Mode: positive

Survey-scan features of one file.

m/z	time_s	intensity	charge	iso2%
505.455	950	9.1e0	-	-
146.987	950	3.7e1	-	-
526.545	950	3.3e1	-	-
660.654	950	3.1e1	-	-
569.600	950	2.4e1	-	-
625.664	950	2.2e1	-	-
559.489	950	1.6e1	-	-
458.490	950	9.1e0	-	-
140.998	951	4.3e1	-	-
630.602	951	3.6e1	-	-
391.300	951	1.3e1	-	-
639.191	951	7.1e0	-	-
632.625	951	3.6e1	1	-
522.513	951	3.4e1	-	-
677.673	951	2.4e1	-	-
601.556	951	1.7e1	-	-
413.278	951	1.6e1	-	-
215.128	951	1.3e1	-	-
540.564	952	3.9e1	-	-
674.674	952	3.3e1	-	-
706.718	952	2.0e1	-	-
273.181	952	1.5e1	-	-
676.682	952	3.1e1	-	-
603.584	952	3.1e1	-	-
664.695	952	3.1e1	-	-
508.497	952	3.1e1	-	-
617.600	952	2.1e1	-	-
696.668	952	1.5e1	-	-
640.592	952	1.3e1	-	-
468.476	952	1.2e1	-	-
544.487	952	1.2e1	-	-
1003.275	952	6.1e0	-	-
646.639	953	4.0e1	-	-
715.198	953	3.1e1	1	-
241.892	953	2.3e1	-	-
217.117	953	1.4e1	-	-
149.033	953	9.1e0	-	-
595.615	953	3.2e1	-	-
509.485	953	1.7e1	-	-
140.971	953	1.6e1	-	-
534.517	954	3.9e1	-	-
663.664	954	3.0e1	-	-
572.513	954	2.2e1	-	-
506.489	954	2.2e1	-	-
385.270	954	1.3e1	-	-
581.597	954	3.5e1	-	-
658.641	954	3.3e1	-	-
731.695	954	1.0e1	-	-
179.003	954	6.7e0	-	-
243.890	955	4.3e1	-	-
182.195	955	2.4e1	-	-
145.961	955	2.1e1	-	-
597.613	955	2.1e1	-	-
105.959	955	9.9e0	-	-
639.176	955	8.1e0	-	-
654.365	955	6.1e0	-	-
512.540	955	3.3e1	-	-
496.492	955	2.8e1	-	-
102.130	955	2.5e1	-	-
549.528	955	2.2e1	-	-
466.441	955	1.3e1	-	-
215.140	955	8.1e0	-	-
141.000	956	4.0e1	-	-
662.675	956	3.6e1	-	-
534.506	956	3.1e1	-	-
644.614	956	2.4e1	-	-
714.701	956	1.9e1	-	-
124.089	956	1.2e1	-	-
687.646	956	1.1e1	-	-
168.000	956	8.1e0	-	-
660.641	956	3.9e1	-	-
688.665	956	2.8e1	-	-
555.577	956	2.5e1	-	-
637.664	956	2.5e1	-	-
284.917	956	2.4e1	-	-
561.530	956	2.0e1	-	-
616.593	957	3.9e1	-	-
567.579	957	3.2e1	-	-
494.479	957	2.4e1	-	-
602.576	957	4.5e1	-	-
285.309	957	3.6e1	-	-
497.488	957	1.3e1	-	-
470.487	957	1.3e1	-	-
468.460	957	1.2e1	-	-
112.117	957	9.1e0	-	-
599.644	957	9.1e0	-	-
508.488	958	2.8e1	-	-
186.988	958	2.7e1	-	-
633.614	958	2.3e1	-	-
512.530	958	3.4e1	-	-
692.702	958	2.9e1	-	-
560.534	958	2.9e1	-	-
690.691	958	2.8e1	-	-
617.592	958	2.7e1	-	-
661.662	958	2.4e1	-	-
561.536	958	2.1e1	-	-
136.026	958	1.5e1	-	-
113.968	958	1.5e1	-	-
149.030	958	1.4e1	-	-
286.916	958	1.4e1	-	-
